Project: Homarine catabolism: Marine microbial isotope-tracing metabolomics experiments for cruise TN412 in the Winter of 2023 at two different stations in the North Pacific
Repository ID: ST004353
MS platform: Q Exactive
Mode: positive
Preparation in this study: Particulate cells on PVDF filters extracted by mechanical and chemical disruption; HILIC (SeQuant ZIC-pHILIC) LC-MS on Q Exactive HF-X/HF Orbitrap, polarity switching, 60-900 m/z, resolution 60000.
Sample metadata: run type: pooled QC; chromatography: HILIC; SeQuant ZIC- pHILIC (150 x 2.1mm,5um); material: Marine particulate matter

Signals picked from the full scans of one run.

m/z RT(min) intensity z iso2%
322.934 15.22 3.8e4 - -
407.936 15.22 3.3e4 - -
151.112 15.22 3.0e4 - -
213.094 15.22 2.8e4 - -
104.071 15.23 1.7e5 - -
112.062 15.23 6.2e4 - -
369.955 15.23 6.0e4 - -
206.991 15.23 4.0e4 - -
179.981 15.25 3.1e5 - -
246.028 15.25 4.7e4 - -
136.062 15.25 3.6e4 - -
142.086 15.25 3.3e4 - -
223.005 15.26 2.6e5 - -
161.971 15.26 2.3e5 - -
222.008 15.26 1.9e5 - -
197.992 15.26 8.4e4 - -
98.985 15.26 4.5e4 - -
195.959 15.26 3.5e4 - -
139.988 15.26 3.4e4 - -
236.985 15.28 7.0e4 - -
77.039 15.28 4.7e4 - -
140.997 15.28 3.1e4 - -
101.028 15.28 2.9e4 - -
71.030 15.29 3.9e4 - -
95.050 15.36 1.3e5 - -
266.977 15.36 6.2e4 - -
286.001 15.36 4.1e4 - -
91.030 15.36 3.4e4 - -
162.971 15.36 2.8e4 - -
104.071 15.37 2.3e5 - -
284.295 15.37 6.9e4 - -
340.945 15.39 4.9e4 - -
96.045 15.39 3.7e4 - -
91.543 15.40 8.1e4 - -
385.936 15.40 4.0e4 - -
258.955 15.40 3.2e4 - -
251.985 15.42 6.4e4 - -
139.123 15.43 3.1e4 - -
400.244 15.45 3.4e4 - -
83.061 15.47 2.9e5 - -
93.022 15.47 9.3e4 - -
313.144 15.47 4.3e4 - -
234.185 15.47 3.2e4 - -
226.180 15.47 2.9e4 - -
86.097 15.50 7.3e4 - -
98.072 15.51 2.6e5 - -
309.041 15.51 1.5e5 - -
142.086 15.51 3.0e4 - -
116.107 15.53 3.9e4 - -
707.798 15.53 3.8e4 - -
201.963 15.53 2.9e4 - -
62.061 15.55 2.7e5 - -
95.050 15.55 1.3e5 - -
349.969 15.55 4.1e4 - -
705.801 15.55 3.2e4 - -
83.061 15.56 3.1e5 - -
242.977 15.56 1.6e5 - -
384.935 15.56 1.1e5 - -
99.532 15.56 3.0e4 - -
557.865 15.56 2.9e4 - -
304.978 15.58 5.2e4 - -
286.967 15.58 3.3e4 - -
224.979 15.59 8.2e4 - -
260.988 15.59 6.6e4 - -
124.051 15.59 3.4e4 - -
243.978 15.61 4.9e4 - -
468.905 15.61 4.8e4 1 48
83.038 15.63 8.0e4 - -
285.005 15.64 3.9e4 - -
244.975 15.67 5.0e4 - -
268.993 15.69 3.1e4 - -
224.037 15.69 2.9e4 - -
253.016 15.71 6.3e4 - -
102.022 15.72 2.8e5 - -
195.025 15.72 2.2e5 - -
197.023 15.72 3.8e4 - -
350.965 15.72 3.6e4 - -
368.098 15.72 3.3e4 - -
83.061 15.74 2.9e5 - -
77.039 15.75 4.6e4 - -
83.038 15.79 5.8e4 - -
144.031 15.80 3.0e4 - -
107.071 15.82 3.5e4 - -
341.995 15.83 4.3e4 - -
111.040 15.85 3.4e4 - -
125.045 15.87 1.5e5 - -
167.068 15.87 4.2e4 - -
473.964 15.92 5.1e4 - -
241.943 15.93 3.9e4 - -
450.948 15.95 4.3e4 - -
165.064 15.95 4.2e4 - -
60.065 15.96 1.2e5 - -
77.039 15.96 5.2e4 - -
101.028 15.96 3.9e4 - -
62.061 15.98 3.1e5 - -
98.072 16.03 2.2e5 - -
83.536 16.05 9.6e4 - -
282.970 16.05 3.3e4 - -
124.038 16.08 1.1e5 - -
199.181 16.08 2.9e4 - -
95.050 16.09 1.3e5 - -
167.047 16.09 7.2e4 - -
400.244 16.09 2.9e4 - -
98.072 16.11 2.1e5 - -
92.037 16.13 3.0e5 - -
102.022 16.13 2.8e5 - -
95.044 16.16 1.9e5 - -
114.559 16.16 3.2e4 - -
603.894 16.16 3.1e4 1 -
111.117 16.16 3.0e4 - -
96.089 16.21 1.2e5 - -
92.037 16.25 2.9e5 - -
98.072 16.25 2.2e5 - -
60.058 16.27 3.3e4 - -
126.041 16.29 1.2e5 - -
290.269 16.29 3.4e4 - -
69.045 16.29 3.1e4 - -
100.040 16.29 3.0e4 - -
336.326 16.29 3.0e4 - -
72.082 16.30 9.5e4 - -
112.062 16.30 8.6e4 - -
96.056 16.30 3.5e4 - -
308.091 16.30 3.1e4 - -
83.536 16.36 8.1e4 - -
437.997 16.36 5.2e4 - -
102.022 16.39 2.8e5 - -
95.050 16.39 1.5e5 - -
189.160 16.43 3.6e4 - -
98.072 16.47 2.2e5 - -
95.044 16.47 1.9e5 - -
94.546 16.49 1.3e5 - -
75.056 16.50 2.3e5 - -
113.109 16.52 6.2e4 - -
123.117 16.52 3.1e4 - -
95.050 16.54 1.3e5 - -
116.989 16.54 8.0e4 - -
126.035 16.58 2.9e4 - -
95.044 16.61 2.1e5 - -
185.026 16.61 4.0e4 - -
96.089 16.63 1.2e5 - -
116.071 16.66 6.1e4 - -
398.968 16.66 4.0e4 - -
500.949 16.68 3.6e4 - -
113.110 16.71 6.6e4 - -
184.029 16.71 5.5e4 - -
95.050 16.72 1.4e5 - -
116.989 16.72 8.2e4 - -
98.978 16.72 5.0e4 - -
117.989 16.72 2.9e4 - -
133.097 16.74 8.1e4 - -
105.045 16.74 3.2e4 - -
112.051 16.75 3.2e4 - -
149.117 16.75 3.2e4 - -
155.107 16.75 3.0e4 - -
319.114 16.77 3.4e4 - -
92.037 16.78 3.2e5 - -
118.035 16.78 1.9e5 - -
101.028 16.82 4.3e4 - -
353.982 16.82 3.2e4 - -
226.180 16.88 3.1e4 - -
114.559 16.88 2.8e4 - -
102.022 16.89 2.8e5 - -
312.041 16.91 3.1e4 - -
60.045 16.92 1.5e5 - -
75.056 16.94 2.4e5 - -
94.546 16.96 1.5e5 - -
102.022 17.00 2.7e5 - -
92.037 17.00 2.7e5 - -
93.070 17.00 6.1e4 - -
100.076 17.02 1.3e5 - -
124.051 17.02 3.2e4 - -
95.044 17.04 2.0e5 - -
138.028 17.04 3.8e4 - -
93.022 17.05 9.4e4 - -
118.035 17.07 1.7e5 - -
733.853 17.08 3.5e4 - -
95.050 17.12 1.4e5 - -
648.885 17.12 4.3e4 - -
544.939 17.12 3.5e4 - -
83.061 17.18 2.8e5 - -
167.047 17.18 8.0e4 - -
256.264 17.19 1.7e5 - -
124.051 17.19 3.0e4 - -
83.536 17.22 8.2e4 - -
269.035 17.24 5.0e4 - -
75.056 17.25 2.6e5 - -
102.022 17.33 2.9e5 - -
279.159 17.33 3.6e4 - -
95.050 17.41 1.5e5 - -
73.532 17.41 7.7e4 - -
98.072 17.52 2.5e5 - -
96.089 17.52 1.1e5 - -
628.910 17.53 2.9e4 - -
62.061 17.55 2.5e5 - -
95.050 17.55 1.5e5 - -
138.027 17.55 3.2e4 - -
102.022 17.57 2.5e5 - -
282.030 17.57 5.2e4 - -
77.039 17.60 5.5e4 - -
353.936 17.60 2.9e4 - -
75.056 17.61 2.5e5 - -
98.072 17.61 2.2e5 1 -
83.061 17.64 2.8e5 - -
523.896 17.66 3.1e4 - -
71.030 17.67 3.6e4 - -
102.022 17.72 2.8e5 - -
95.044 17.74 1.8e5 - -
112.062 17.74 5.9e4 - -
144.052 17.74 2.8e4 - -
113.071 17.77 5.8e4 - -
77.039 17.77 5.5e4 - -
312.041 17.77 2.8e4 - -
94.546 17.80 1.5e5 - -
83.061 17.81 2.8e5 1 -
100.076 17.81 1.4e5 - -
95.061 17.81 5.0e4 - -
649.883 17.81 4.9e4 - -
731.854 17.83 2.9e4 - -
112.051 17.86 2.8e4 - -
92.037 17.91 2.4e5 1 -
85.077 17.91 7.6e4 - -
98.072 17.94 2.4e5 - -
279.001 17.94 4.6e4 - -
543.942 17.94 3.1e4 - -
102.022 17.95 2.6e5 - -
88.076 17.98 2.1e5 - -
127.073 17.98 3.3e4 - -
124.051 18.02 3.6e4 - -
92.037 18.03 2.4e5 - -
170.068 18.06 3.1e4 - -
95.050 18.08 1.6e5 - -
267.977 18.08 2.8e4 - -
71.030 18.09 2.9e4 - -
60.045 18.12 1.7e5 - -
163.076 18.14 3.2e4 - -
98.072 18.16 2.5e5 - -
84.056 18.16 6.9e4 - -
604.896 18.16 3.1e4 - -
130.159 18.16 3.0e4 - -
75.056 18.17 2.3e5 - -
320.109 18.17 2.9e4 - -
92.037 18.19 2.7e5 - -
118.035 18.20 1.7e5 - -
101.071 18.20 3.8e4 - -
94.546 18.22 1.6e5 - -
92.037 18.26 2.2e5 - -
95.044 18.26 1.9e5 - -
95.050 18.31 1.7e5 - -
150.027 18.31 2.9e4 - -
75.056 18.33 2.4e5 - -
396.970 18.34 6.3e4 - -
398.968 18.34 3.3e4 - -
647.884 18.36 5.1e4 - -
77.039 18.36 4.7e4 - -
319.115 18.36 3.0e4 - -
102.022 18.37 2.9e5 - -
92.037 18.37 2.5e5 - -
83.536 18.37 7.1e4 - -
397.971 18.37 2.9e4 - -
114.559 18.42 3.0e4 - -
130.086 18.45 4.3e4 - -
523.896 18.45 3.2e4 - -
242.020 18.47 5.1e4 - -
92.037 18.50 2.2e5 - -
83.038 18.50 6.3e4 - -
309.992 18.50 2.8e4 - -
147.113 18.51 5.2e4 - -
77.039 18.53 4.9e4 - -
98.072 18.56 2.2e5 - -
88.076 18.56 2.1e5 - -
221.024 18.56 2.9e4 - -
94.546 18.57 1.4e5 - -
243.016 18.57 4.2e4 - -
118.035 18.59 1.9e5 - -
733.853 18.61 3.1e4 - -
75.056 18.62 2.6e5 - -
74.061 18.62 1.2e5 - -
91.055 18.68 9.4e4 - -
95.044 18.71 1.6e5 - -
650.884 18.73 3.0e4 - -
98.072 18.74 2.5e5 - -
367.094 18.74 1.5e5 - -
106.087 18.79 4.2e4 - -
77.039 18.84 4.8e4 - -
178.986 18.84 2.8e4 - -
95.044 18.85 1.8e5 - -
60.058 18.87 3.7e4 - -
712.879 18.88 3.3e4 - -
102.022 18.90 3.1e5 - -
75.056 18.93 2.3e5 - -
98.072 18.93 2.2e5 - -
95.050 18.93 1.8e5 - -
124.051 18.95 3.1e4 - -
62.061 18.98 2.2e5 - -
215.089 18.99 3.9e4 - -
92.037 19.01 2.1e5 - -
115.964 19.01 3.0e4 - -
182.024 19.04 3.3e4 - -
73.532 19.09 6.4e4 - -
83.061 19.10 2.8e5 - -
75.056 19.12 2.6e5 - -
60.045 19.15 2.1e5 - -
95.050 19.15 1.8e5 - -
325.884 19.15 2.9e4 - -
303.902 19.17 2.2e5 1 16
425.935 19.17 3.1e4 - -
139.988 19.17 2.9e4 - -
344.929 19.18 1.4e5 1 -
274.959 19.18 1.2e5 - -
320.929 19.18 5.8e4 - -
448.952 19.18 5.5e4 1 39
262.888 19.18 5.0e4 - -
83.038 19.20 6.3e4 - -
77.039 19.20 4.4e4 - -
321.913 19.21 6.4e4 - -
226.180 19.24 3.3e4 - -
100.076 19.26 1.5e5 - -
475.935 19.26 3.2e4 - -
178.123 19.34 2.9e4 - -
115.123 19.35 2.9e4 - -
648.886 19.37 4.5e4 - -
114.559 19.37 3.1e4 - -
75.056 19.38 2.5e5 - -
92.037 19.38 2.1e5 - -
176.122 19.38 3.1e4 - -
113.071 19.43 6.5e4 - -
176.116 19.43 3.5e4 - -
60.045 19.46 2.2e5 - -
95.050 19.52 2.2e5 - -
104.071 19.54 3.1e5 - -
118.035 19.54 2.3e5 - -
77.039 19.54 5.8e4 - -
542.940 19.57 4.6e4 - -
91.543 19.58 1.0e5 - -
124.051 19.58 3.8e4 - -
75.056 19.60 2.7e5 - -
84.056 19.60 7.0e4 - -
88.076 19.62 2.0e5 - -
150.027 19.63 2.9e4 - -
95.050 19.65 2.0e5 - -
119.069 19.65 1.4e5 - -
454.961 19.65 3.8e4 - -
544.939 19.65 3.3e4 - -
126.035 19.65 3.0e4 - -
73.532 19.66 5.3e4 - -
327.001 19.69 3.3e4 - -
143.040 19.72 9.6e4 - -
141.091 19.72 2.9e4 - -
83.061 19.76 2.8e5 - -
228.196 19.76 1.1e5 - -
98.072 19.79 2.3e5 - -
75.056 19.85 2.9e5 - -
257.267 19.86 3.7e4 - -
296.046 19.88 3.0e5 - -
337.899 19.88 4.4e4 - -
400.895 19.88 3.4e4 - -
116.989 19.91 9.9e4 - -
733.852 19.93 3.4e4 - -
83.061 19.94 2.5e5 1 -
731.853 19.94 2.9e4 - -
104.071 19.97 3.1e5 - -
77.039 19.97 4.8e4 - -
233.981 19.97 2.9e4 - -
319.114 20.00 3.2e4 - -
94.546 20.07 1.2e5 - -
95.050 20.16 2.2e5 - -
73.532 20.21 5.5e4 - -
75.056 20.24 2.9e5 - -
98.072 20.24 2.3e5 - -
94.546 20.27 1.0e5 - -
167.047 20.27 6.8e4 - -
77.039 20.29 6.0e4 - -
73.532 20.29 5.6e4 - -
73.065 20.30 3.7e4 - -
130.086 20.33 2.9e4 - -
118.035 20.35 2.2e5 - -
98.072 20.35 2.1e5 - -
100.076 20.38 1.3e5 - -
83.061 20.39 2.3e5 - -
94.546 20.39 1.4e5 - -
112.062 20.41 5.0e4 - -
118.123 20.42 4.1e4 - -
504.913 20.42 3.0e4 - -
98.072 20.46 2.1e5 - -
116.989 20.46 1.1e5 - -
97.065 20.47 2.9e4 - -
95.050 20.49 2.4e5 1 -
77.039 20.53 6.0e4 - -
177.055 20.53 4.7e4 - -
118.035 20.55 2.1e5 - -
96.045 20.56 4.5e4 - -
167.047 20.58 7.2e4 - -
85.077 20.59 8.1e4 - -
99.056 20.59 5.1e4 - -
90.526 20.59 3.9e4 - -
98.072 20.61 2.4e5 - -
75.056 20.63 2.9e5 - -
99.056 20.69 5.9e4 - -
498.951 20.69 5.3e4 - -
77.039 20.70 6.2e4 - -
